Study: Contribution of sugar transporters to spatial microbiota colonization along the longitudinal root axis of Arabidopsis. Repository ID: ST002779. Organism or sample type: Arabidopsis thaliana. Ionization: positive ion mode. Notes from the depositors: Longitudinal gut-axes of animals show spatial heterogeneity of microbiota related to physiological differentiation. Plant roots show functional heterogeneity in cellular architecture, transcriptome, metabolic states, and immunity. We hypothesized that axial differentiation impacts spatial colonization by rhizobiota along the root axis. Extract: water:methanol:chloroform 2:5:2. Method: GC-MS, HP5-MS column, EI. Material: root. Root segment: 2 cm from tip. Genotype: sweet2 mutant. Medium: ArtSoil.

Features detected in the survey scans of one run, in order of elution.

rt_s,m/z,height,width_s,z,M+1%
875,345.1,2.8e3,2,-,-
875,247.1,1.2e4,2,1,27
875,435.2,4.1e3,2,1,35
875,301.1,2.7e3,2,-,-
875,361.1,2.6e3,2,-,-
875,375.1,2.2e3,2,-,-
875,273.0,1.5e3,3,-,-
876,129.0,1.1e4,3,-,-
876,365.2,6.4e3,3,-,-
876,229.1,4.5e3,3,-,-
876,241.0,2.3e3,2,-,-
876,233.0,2.2e3,3,-,-
876,197.0,2.2e3,3,-,-
876,269.0,2.1e3,2,-,-
876,406.1,1.9e3,2,1,40
876,116.0,1.1e4,2,-,-
876,132.0,1.0e4,2,-,-
876,259.1,8.4e3,2,-,-
876,159.0,7.9e3,2,-,-
876,115.0,7.7e3,2,-,-
876,246.1,7.5e3,2,-,-
876,158.0,6.7e3,2,-,-
876,242.0,6.4e3,2,-,-
876,359.1,6.1e3,2,1,34
876,156.0,5.7e3,2,-,-
876,186.1,4.8e3,2,-,-
876,315.1,4.8e3,2,-,-
876,257.1,4.1e3,2,-,-
876,314.1,3.9e3,2,-,-
876,155.0,3.3e3,2,-,-
876,141.0,3.1e3,2,-,-
876,118.0,2.8e3,3,-,-
876,119.0,2.7e3,3,-,-
876,271.0,2.6e3,2,-,-
876,87.0,2.4e3,3,-,-
876,285.0,2.3e3,2,-,-
876,161.0,2.0e3,2,-,-
876,227.0,1.8e3,2,-,-
876,341.0,1.7e3,2,-,-
876,176.0,1.7e3,2,-,-
876,174.0,1.4e4,2,-,-
876,202.1,1.4e4,2,-,-
876,317.1,1.3e4,1,-,-
876,72.1,1.2e4,2,-,-
876,358.1,1.1e4,2,-,-
876,99.0,1.0e4,2,-,-
876,101.0,1.0e4,2,-,-
876,102.1,7.5e3,2,-,-
876,143.0,7.3e3,3,-,-
876,203.0,7.3e3,2,-,-
876,175.0,7.0e3,2,-,-
876,84.0,6.9e3,3,-,-
876,231.1,6.7e3,3,-,-
876,335.1,6.6e3,3,-,-
876,318.1,6.4e3,2,-,-
876,303.1,6.2e3,2,1,33
876,288.1,5.9e3,2,-,-
876,215.1,5.9e3,2,-,-
876,86.0,5.0e3,2,-,-
876,260.1,5.0e3,2,-,-
876,216.1,4.9e3,2,-,-
876,302.1,4.7e3,2,-,-
876,230.1,4.0e3,2,-,-
876,200.0,3.9e3,2,-,-
876,85.0,3.8e3,3,-,-
876,70.0,3.6e3,2,-,-
876,329.1,3.5e3,2,-,-
876,142.0,3.4e3,3,-,-
876,289.1,3.4e3,2,-,-
876,145.0,3.3e3,3,-,-
876,198.0,3.1e3,2,-,-
876,291.1,3.1e3,3,-,-
876,144.0,3.0e3,2,-,-
876,113.0,2.9e3,3,-,-
876,150.0,2.8e3,3,-,-
876,199.0,2.8e3,2,-,-
876,232.1,2.7e3,3,-,-
876,228.0,2.7e3,2,-,-
876,214.1,2.6e3,2,-,-
876,185.0,2.0e3,2,-,-
876,169.0,1.8e3,3,-,-
876,270.0,1.7e3,3,-,-
876,191.1,1.3e4,3,1,20
876,263.1,9.8e3,2,-,-
876,170.0,2.2e3,3,-,-
876,213.0,2.1e3,2,-,-
876,272.1,2.1e3,2,-,-
876,286.0,1.7e3,2,-,-
876,366.1,2.7e3,3,-,-
877,89.0,8.5e3,3,-,-
877,114.0,5.9e3,3,-,-
877,177.0,1.8e3,3,-,-
877,240.0,1.5e3,2,-,-
877,264.1,3.5e3,3,-,-
877,163.0,3.4e3,3,1,21
877,464.2,1.9e3,2,1,45
877,466.2,1.8e3,3,1,45
877,300.1,1.7e3,2,-,-
877,265.1,1.7e3,3,-,-
877,82.0,1.7e3,2,-,-
877,336.1,3.8e3,3,1,33
877,350.1,2.4e3,2,1,29
877,256.0,2.3e3,2,-,-
877,390.1,1.7e3,2,-,-
877,554.3,2.4e3,2,1,59
877,376.1,2.1e3,3,-,-
879,403.2,7.6e3,2,1,37
879,503.2,6.1e3,2,1,52
879,294.1,5.4e3,1,1,25
879,235.0,2.5e3,2,-,-
879,160.0,3.5e3,2,-,-
879,299.1,1.7e3,2,-,-
881,236.0,2.3e3,2,-,-
881,146.1,2.8e3,2,-,-
881,257.1,3.5e3,2,-,-
885,194.0,1.6e3,3,-,-
885,259.1,5.9e3,2,-,-
885,467.2,5.3e3,2,-,-
885,140.0,2.5e3,2,-,-
885,98.0,2.4e3,2,-,-
885,68.0,2.1e3,2,-,-
885,237.0,1.8e3,2,-,-
885,145.0,1.5e4,2,-,-
885,186.1,1.5e4,2,-,-
885,202.1,1.2e4,2,-,-
885,116.0,1.2e4,2,-,-
885,113.0,7.5e3,2,-,-
885,99.0,6.2e3,2,-,-
885,330.1,6.2e3,2,-,-
885,188.1,5.6e3,3,-,-
885,88.0,5.6e3,2,-,-
885,170.0,5.4e3,2,-,-
885,209.1,5.4e3,2,-,-
885,240.1,5.2e3,2,-,-
885,336.1,5.2e3,2,-,-
885,290.1,4.6e3,2,-,-
885,261.1,4.5e3,2,-,-
885,67.0,4.4e3,2,-,-
885,316.1,3.8e3,2,-,-
885,286.1,3.7e3,2,1,25
885,196.0,3.5e3,2,-,-
885,433.2,3.5e3,2,-,-
885,152.1,3.3e3,2,-,-
885,97.0,3.2e3,2,-,-
885,154.0,3.0e3,2,-,-
885,185.0,3.0e3,2,-,-
885,393.2,2.9e3,2,-,-
885,236.0,2.9e3,2,-,-
885,350.1,2.9e3,2,-,-
885,468.2,2.7e3,2,1,29
885,335.1,2.6e3,2,-,-
885,249.0,2.5e3,2,-,-
885,111.0,2.4e3,3,-,-
885,347.1,2.2e3,2,-,-
885,107.0,2.1e3,2,-,-
885,337.1,2.1e3,2,-,-
885,315.1,2.1e3,3,-,-
885,273.1,1.9e3,2,-,-
885,392.1,1.8e3,2,-,-
885,381.1,1.6e3,2,1,38
885,227.0,1.6e3,2,-,-
885,83.1,1.4e4,2,-,-
885,276.1,1.4e4,2,-,-
885,142.0,1.3e4,2,-,-
885,243.1,1.3e4,2,-,-
885,215.1,1.3e4,2,-,-
885,332.1,1.3e4,2,-,-
885,344.1,1.2e4,2,-,-
885,115.0,1.2e4,2,-,-
885,464.2,1.1e4,2,1,50
885,128.1,1.1e4,2,-,-
885,279.1,1.1e4,2,1,24
885,247.1,1.1e4,2,-,-
885,245.1,1.1e4,2,-,-
885,333.1,1.1e4,2,-,-
885,302.1,1.1e4,2,-,-
885,256.1,1.0e4,2,-,-
885,265.1,1.0e4,2,1,24
885,132.0,9.5e3,2,-,-
885,268.1,9.1e3,2,-,-
885,270.1,8.9e3,2,-,-
885,235.1,8.6e3,2,-,-
885,174.0,8.3e3,2,-,-
885,331.1,8.1e3,2,-,-
885,390.2,7.9e3,2,-,-
885,345.1,7.7e3,2,-,-
885,358.1,7.3e3,2,-,-
885,169.0,7.2e3,2,-,-
885,228.1,7.0e3,2,-,-
885,260.1,6.8e3,2,-,-
885,304.1,6.7e3,2,-,-
885,214.1,6.1e3,2,-,-
885,82.0,6.1e3,2,-,-
885,448.2,6.0e3,2,1,43
885,144.0,5.8e3,2,-,-
885,187.0,5.8e3,2,-,-
885,86.0,5.6e3,2,-,-
885,126.0,5.4e3,3,-,-
885,156.1,5.4e3,3,-,-
885,317.1,5.3e3,2,-,-
